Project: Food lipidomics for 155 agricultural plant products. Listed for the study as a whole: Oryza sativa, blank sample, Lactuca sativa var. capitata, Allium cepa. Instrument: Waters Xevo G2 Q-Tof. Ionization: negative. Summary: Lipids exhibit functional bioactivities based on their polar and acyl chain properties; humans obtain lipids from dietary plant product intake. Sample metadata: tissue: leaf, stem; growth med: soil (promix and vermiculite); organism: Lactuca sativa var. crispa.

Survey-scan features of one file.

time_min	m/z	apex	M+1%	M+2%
11.04	694.457	3.8e2	-	-
11.04	756.432	2.3e2	-	-
11.04	187.943	2.0e2	-	-
11.05	699.498	2.9e2	-	-
11.05	195.811	3.0e2	-	-
11.05	123.056	2.9e2	-	-
11.05	670.459	2.3e2	-	-
11.05	139.006	1.6e2	-	-
11.06	670.449	4.2e2	-	-
11.07	109.042	6.6e2	-	-
11.07	158.978	3.9e2	-	-
11.07	109.038	7.2e2	-	-
11.07	673.491	3.8e2	-	-
11.07	134.038	2.1e2	-	-
11.08	324.714	2.8e2	-	-
11.09	673.471	2.9e2	-	-
11.09	937.513	2.0e2	-	-
11.09	142.883	3.8e2	-	-
11.09	144.883	2.1e2	-	-
11.11	697.483	5.5e2	-	-
11.11	938.542	1.7e2	-	-
11.12	144.879	3.5e2	-	-
11.12	734.465	2.0e2	-	-
11.13	696.472	5.5e2	-	-
11.13	159.979	2.8e2	-	-
11.13	187.943	2.2e2	-	-
11.14	669.445	6.5e2	-	-
11.14	123.060	2.4e2	-	-
11.14	109.040	7.1e2	-	-
11.14	322.717	3.0e2	-	-
11.15	672.465	7.0e2	39	-
11.15	937.536	2.2e2	-	-
11.15	756.441	6.0e2	-	-
11.15	148.051	4.4e2	-	-
11.16	672.475	5.1e2	-	-
11.16	197.809	2.0e2	-	-
11.17	134.032	1.7e2	-	-
11.17	187.943	2.6e2	-	-
11.17	148.051	2.1e2	-	-
11.18	158.974	5.9e2	-	-
11.18	197.809	2.0e2	-	-
11.18	182.839	1.7e2	-	-
11.18	136.051	2.6e2	-	-
11.18	142.882	2.3e2	-	-
11.19	169.835	1.9e2	-	-
11.19	130.040	1.8e2	-	-
11.19	320.717	2.6e2	-	-
11.20	201.957	2.4e2	-	-
11.20	937.525	2.3e2	-	-
11.20	734.455	2.1e2	-	-
11.21	231.933	2.2e2	-	-
11.21	759.454	1.6e2	-	-
11.21	324.712	1.7e2	-	-
11.22	756.455	3.8e2	-	-
11.22	142.883	2.9e2	-	-
11.22	322.713	3.1e2	-	-
11.23	673.482	4.8e2	-	-
11.23	699.489	2.0e2	-	-
11.23	729.421	1.9e2	-	-
11.25	428.625	2.1e2	-	-
11.25	697.482	6.0e2	-	-
11.27	142.885	2.8e2	-	-
11.27	669.454	6.4e2	-	-
11.27	793.383	2.3e2	-	-
11.27	113.000	2.2e2	-	-
11.27	754.441	2.2e2	-	-
11.28	937.536	4.4e2	-	-
11.28	106.040	3.2e2	-	-
11.28	322.717	3.0e2	-	-
11.28	699.493	2.4e2	-	-
11.28	697.488	5.0e2	-	-
11.28	123.059	3.5e2	-	-
11.29	691.435	2.8e2	-	-
11.30	148.050	2.8e2	-	-
11.30	698.492	3.0e2	-	-
11.30	756.449	2.7e2	-	-
11.30	729.436	2.5e2	-	-
11.30	197.813	2.2e2	-	-
11.31	157.932	2.9e2	-	-
11.31	146.970	1.8e2	-	-
11.32	699.510	2.3e2	-	-
11.32	937.553	1.7e2	-	-
11.33	124.056	2.0e2	-	-
11.33	136.053	1.8e2	-	-
11.33	123.058	2.1e2	-	-
11.33	180.841	6.8e2	-	-
11.33	670.457	4.8e2	-	-
11.33	137.041	1.7e2	-	-
11.35	187.944	1.8e2	-	-
11.35	158.973	5.8e2	-	-
11.35	142.885	2.6e2	-	-
11.35	158.976	5.3e2	-	-
11.36	195.813	2.0e2	-	-
11.36	694.457	5.9e2	-	-
11.37	123.062	1.7e2	-	-
11.37	113.001	2.1e2	-	-
11.37	169.880	1.7e2	-	-
11.38	134.036	2.7e2	-	-
11.40	124.052	4.0e2	-	-
11.40	791.419	2.1e2	-	-
